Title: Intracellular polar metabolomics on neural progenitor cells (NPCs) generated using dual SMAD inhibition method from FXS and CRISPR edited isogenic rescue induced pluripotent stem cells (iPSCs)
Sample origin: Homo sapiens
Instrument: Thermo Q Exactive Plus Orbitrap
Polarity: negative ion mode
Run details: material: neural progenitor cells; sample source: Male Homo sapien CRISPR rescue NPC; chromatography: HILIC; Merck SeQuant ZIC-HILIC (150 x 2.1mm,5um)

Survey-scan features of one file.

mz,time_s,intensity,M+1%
256.910,571,9.8e4,-
454.813,571,8.4e4,13
314.893,571,1.7e5,12
178.939,572,6.7e5,-
412.870,572,3.5e5,16
216.915,572,3.3e5,-
390.901,572,3.0e5,-
95.013,572,2.7e5,-
335.966,572,1.7e5,-
488.878,572,1.5e5,-
232.893,572,1.4e5,-
412.882,572,1.3e5,-
97.180,572,1.3e5,-
297.244,572,1.2e5,9
198.904,572,9.9e4,-
474.813,572,2.1e5,12
259.022,574,7.0e5,12
157.051,574,5.1e5,-
136.948,574,5.1e5,-
72.992,574,4.6e5,-
134.035,574,4.5e5,-
120.056,574,4.4e5,-
118.040,574,4.2e5,-
90.008,574,4.2e5,-
314.906,574,4.0e5,-
333.059,574,3.2e5,6
175.062,574,3.1e5,-
316.869,574,3.0e5,-
162.066,574,2.6e5,-
189.077,574,2.3e5,-
135.055,574,2.2e5,-
364.066,574,2.2e5,-
160.051,574,2.1e5,-
187.062,574,2.0e5,-
146.035,574,1.9e5,-
144.056,574,1.8e5,-
172.062,574,1.7e5,-
146.071,574,1.7e5,-
158.046,574,1.6e5,-
116.024,574,1.4e5,-
183.066,574,1.3e5,-
132.997,574,1.2e5,-
133.039,574,1.1e5,-
192.087,574,9.8e4,-
123.019,574,9.8e4,-
157.030,574,8.5e4,-
232.084,574,8.5e4,-
652.757,574,1.2e5,-
634.745,574,8.5e4,17
133.003,575,2.2e5,-
147.067,575,1.9e5,-
108.038,575,1.8e5,-
213.088,575,1.6e5,-
133.026,575,1.6e5,-
554.779,575,1.4e5,11
109.003,575,1.2e5,-
138.946,575,1.1e5,-
133.996,575,9.6e4,-
83.024,576,8.0e5,-
148.051,576,3.9e5,-
96.961,576,3.8e5,-
221.060,576,3.3e5,-
96.975,576,3.1e5,-
124.050,576,2.9e5,-
82.040,576,2.4e5,-
108.019,576,2.0e5,-
610.800,576,1.7e5,6
190.073,576,1.6e5,-
137.071,576,1.1e5,-
96.008,576,1.1e5,-
137.949,576,1.0e5,-
156.066,576,8.9e4,-
275.022,577,2.4e5,-
93.033,578,6.6e5,-
96.977,578,4.3e5,-
238.977,578,3.3e5,11
230.991,578,2.2e5,-
208.061,578,9.6e4,-
113.034,578,9.5e4,-
152.995,578,9.4e4,-
134.096,578,8.7e4,-
117.054,578,8.7e4,-
96.972,579,6.4e5,-
152.926,579,2.3e5,-
132.037,579,2.2e5,-
462.048,579,1.7e5,-
308.992,579,1.2e5,-
290.982,579,1.2e5,-
139.003,579,1.2e5,-
229.522,579,1.2e5,-
169.050,579,8.7e4,-
461.056,580,2.3e5,-
107.035,581,8.2e5,-
137.939,581,6.8e5,-
134.041,581,2.7e5,-
317.058,581,2.5e5,6
132.964,581,1.8e5,-
127.003,581,1.5e5,-
165.018,581,1.2e5,-
83.012,582,4.8e5,-
133.009,582,3.7e5,-
133.040,582,1.8e5,-
481.986,582,1.7e5,-
200.056,582,1.1e5,-
229.084,582,1.0e5,-
185.111,582,1.0e5,-
164.071,582,9.2e4,-
82.945,582,9.1e4,-
230.104,582,8.8e4,-
232.084,582,8.5e4,-
266.968,584,1.3e5,-
176.943,584,1.0e5,-
207.077,584,9.4e4,-
157.086,584,9.0e4,-
178.883,584,8.8e4,-
387.118,585,1.2e5,14
137.023,585,1.1e5,-
131.038,585,9.4e4,-
289.033,586,3.8e5,-
254.936,586,2.1e5,-
86.031,586,9.0e4,-
96.972,588,2.4e5,-
96.965,588,2.2e5,-
272.948,588,1.9e5,-
117.054,588,1.1e5,-
109.941,588,1.0e5,-
436.828,588,8.5e4,-
409.146,588,1.9e5,-
137.939,589,7.7e5,-
80.964,589,5.6e5,-
95.979,589,5.3e5,-
196.975,589,2.8e5,-
134.041,589,2.4e5,-
423.162,589,1.9e5,-
132.041,589,1.3e5,-
182.996,589,1.2e5,-
122.975,589,1.1e5,-
96.999,589,9.9e4,-
376.835,590,8.6e4,-
96.959,591,3.8e5,-
96.976,591,3.3e5,-
96.964,591,1.9e5,-
139.937,591,1.3e5,-
183.974,591,1.2e5,-
120.995,591,1.1e5,-
335.879,591,1.1e5,-
134.096,591,8.5e4,-
394.846,591,5.8e5,12
535.038,591,3.6e5,18
560.141,591,2.2e5,23
421.066,591,1.1e5,-
255.913,592,1.8e5,-
454.813,592,1.3e5,-
256.910,592,1.3e5,-
167.034,592,1.3e5,-
332.891,592,1.2e5,-
436.802,592,1.1e5,-
134.071,592,1.0e5,-
392.857,592,2.1e5,-
207.014,594,4.9e5,-
374.847,594,4.8e5,-
134.052,594,1.9e5,-
328.937,594,1.8e5,-
133.040,594,1.7e5,-
184.001,594,1.6e5,-
316.877,594,1.3e5,-
138.066,594,1.0e5,-
237.902,594,9.9e4,-
146.024,594,9.1e4,-
296.869,595,5.6e5,-
152.985,595,2.9e5,-
168.066,595,1.6e5,-
723.913,595,1.5e5,-
91.029,596,6.0e5,-
282.020,596,2.7e5,20
166.017,596,1.8e5,-
152.001,598,6.0e5,-
90.970,598,5.5e5,-
530.960,598,1.5e5,31
627.934,598,1.3e5,19
312.464,598,1.1e5,-
643.026,598,2.1e5,22
565.085,598,1.5e5,-
263.976,599,5.5e5,-
264.474,599,4.0e5,-
573.964,599,2.1e5,-
403.999,599,2.0e5,-
226.073,599,1.4e5,-
241.012,599,1.2e5,-
153.066,599,1.1e5,-
207.066,599,1.0e5,-
565.955,600,1.8e5,-
546.504,600,1.3e5,40
543.935,600,9.4e4,-
583.964,600,8.6e4,-
130.040,601,8.6e5,-
171.067,601,8.6e5,-
120.056,601,8.5e5,-
134.035,601,8.4e5,-
90.008,601,7.7e5,-
159.067,601,7.2e5,-
105.045,601,6.7e5,-
186.078,601,5.9e5,-
150.066,601,5.3e5,-
516.973,601,5.0e5,40
147.067,601,5.0e5,-
172.062,601,4.6e5,-
162.066,601,4.6e5,-
93.008,601,4.5e5,-
144.056,601,3.9e5,-
189.077,601,3.9e5,-
119.024,601,3.6e5,-
177.077,601,3.5e5,-
187.062,601,3.2e5,-
149.045,601,3.1e5,-
214.073,601,3.0e5,-
213.089,601,3.0e5,-
183.067,601,3.0e5,-
173.082,601,2.9e5,-
146.071,601,2.8e5,-
210.078,601,2.7e5,-
181.537,601,2.7e5,-
116.024,601,2.7e5,-
188.057,601,2.3e5,-
211.073,601,2.0e5,-
147.030,601,2.0e5,-
201.077,601,2.0e5,-
323.029,601,1.9e5,10
191.057,601,1.9e5,-
150.030,601,1.9e5,-
200.057,601,1.9e5,-
90.985,601,1.8e5,-
169.051,601,1.7e5,-
528.459,601,1.4e5,-
185.046,601,1.4e5,-
204.088,601,1.4e5,-
199.061,601,1.3e5,-
170.045,601,1.3e5,-
246.062,601,9.7e4,-
392.903,601,2.8e5,19
446.021,601,1.9e5,29
549.940,601,9.1e4,-
254.078,601,8.9e4,-
74.992,602,5.8e5,-
462.060,602,3.0e5,18
159.541,602,2.0e5,-
189.051,602,1.6e5,-
272.000,602,1.4e5,-
317.099,602,1.4e5,-
346.056,602,1.1e5,-
171.077,602,1.1e5,-
133.996,602,1.1e5,-
127.002,602,9.7e4,-
504.016,602,2.7e5,-
289.115,602,1.9e5,-
386.064,602,1.3e5,-
480.971,602,8.5e4,-
134.042,604,3.3e5,-
179.019,605,7.8e5,-
528.045,605,1.4e5,21
167.034,605,1.0e5,-
319.044,605,1.5e5,-
129.031,606,9.1e5,-
134.041,606,2.7e5,-
134.052,606,2.5e5,-
149.045,606,2.5e5,-
161.008,606,2.2e5,-
315.879,606,2.1e5,-
536.069,606,1.9e5,-
314.970,606,1.7e5,-
133.032,606,1.6e5,-
426.011,606,1.5e5,-
122.060,606,1.2e5,-
267.066,606,1.2e5,-
342.929,606,1.0e5,-
232.028,606,1.0e5,-
301.050,606,9.9e4,-
103.998,606,9.2e4,-
262.963,608,7.5e5,-
209.056,608,3.0e5,-
296.959,608,2.1e5,-
332.980,608,1.6e5,-
550.075,608,1.1e5,-
152.985,608,1.0e5,-
157.086,608,8.6e4,-
434.814,609,1.3e5,23
193.035,609,8.4e4,-
742.069,611,1.6e5,-
134.039,611,1.4e5,-
259.022,611,7.9e5,9
563.113,611,2.3e5,21
303.069,611,1.3e5,-
620.021,611,8.3e4,-
96.976,612,4.4e5,-
74.992,612,4.0e5,-
615.260,612,2.4e5,32
520.994,612,1.8e5,-
130.034,612,1.7e5,-
186.989,612,1.5e5,-
111.055,612,1.5e5,-
363.050,612,1.2e5,-
425.081,612,2.9e5,18
629.276,612,2.4e5,33
539.005,612,2.0e5,21
402.896,612,1.1e5,-
130.040,614,8.6e5,-
105.045,614,7.1e5,-
175.062,614,6.0e5,-
108.019,614,5.7e5,-
189.077,614,5.5e5,-
82.040,614,5.4e5,-
124.050,614,5.2e5,-
149.046,614,4.9e5,-
162.066,614,4.8e5,-
187.062,614,4.3e5,-
96.008,614,4.3e5,-
144.056,614,4.0e5,-
190.073,614,4.0e5,-
160.051,614,4.0e5,-
119.024,614,3.8e5,-
133.040,614,3.8e5,-
173.046,614,3.6e5,-
146.035,614,3.4e5,-
135.055,614,3.3e5,-
146.071,614,3.2e5,-
164.045,614,3.0e5,-
607.175,614,3.0e5,-
502.984,614,2.8e5,20
188.057,614,2.8e5,-
94.003,614,2.8e5,-
228.089,614,2.8e5,-
152.045,614,2.7e5,-
173.082,614,2.7e5,-
201.077,614,2.7e5,-
97.039,614,2.5e5,-
116.024,614,2.3e5,-
138.066,614,2.3e5,-
138.030,614,2.2e5,-
108.055,614,2.1e5,-
158.046,614,2.1e5,-
133.059,614,2.1e5,-
174.066,614,2.1e5,-
166.061,614,2.1e5,-
150.030,614,2.1e5,-
158.071,614,2.1e5,-
161.082,614,2.0e5,-
146.054,614,2.0e5,-
212.093,614,2.0e5,-
123.019,614,1.9e5,-
178.061,614,1.9e5,-
200.093,614,1.9e5,-
241.084,614,1.9e5,-
132.019,614,1.9e5,-
191.057,614,1.8e5,-
199.061,614,1.8e5,-
89.013,614,1.8e5,-
134.071,614,1.7e5,-
119.060,614,1.7e5,-
96.055,614,1.6e5,-
143.047,614,1.6e5,-
205.072,614,1.6e5,-
183.067,614,1.6e5,-
203.093,614,1.6e5,-
156.056,614,1.5e5,-
169.051,614,1.4e5,-
223.073,614,1.4e5,-
345.040,614,1.3e5,-
239.105,614,1.3e5,-
135.970,614,1.3e5,-
381.061,614,1.3e5,-
211.073,614,1.3e5,-
243.100,614,1.2e5,-
164.082,614,1.2e5,-
246.099,614,1.1e5,-
208.061,614,9.7e4,-
459.066,614,9.2e4,-
153.066,614,8.9e4,-
156.066,614,8.7e4,-
425.006,614,2.5e5,-
146.045,615,5.5e5,-
162.955,615,2.0e5,-
421.066,615,1.3e5,-
178.050,615,1.2e5,-
142.040,615,1.2e5,-
135.066,615,1.1e5,-
445.014,615,9.0e4,-
513.022,615,1.6e5,20
643.291,615,9.6e4,-
306.908,616,3.2e5,-
134.041,616,2.7e5,-
370.979,616,1.9e5,-
324.919,616,1.8e5,-
601.244,616,1.2e5,-
154.974,616,1.0e5,-
134.096,616,9.8e4,-
242.104,616,8.6e4,-
232.084,617,9.3e4,-
185.988,618,2.2e5,-
384.886,618,1.3e5,-
171.077,618,1.0e5,-
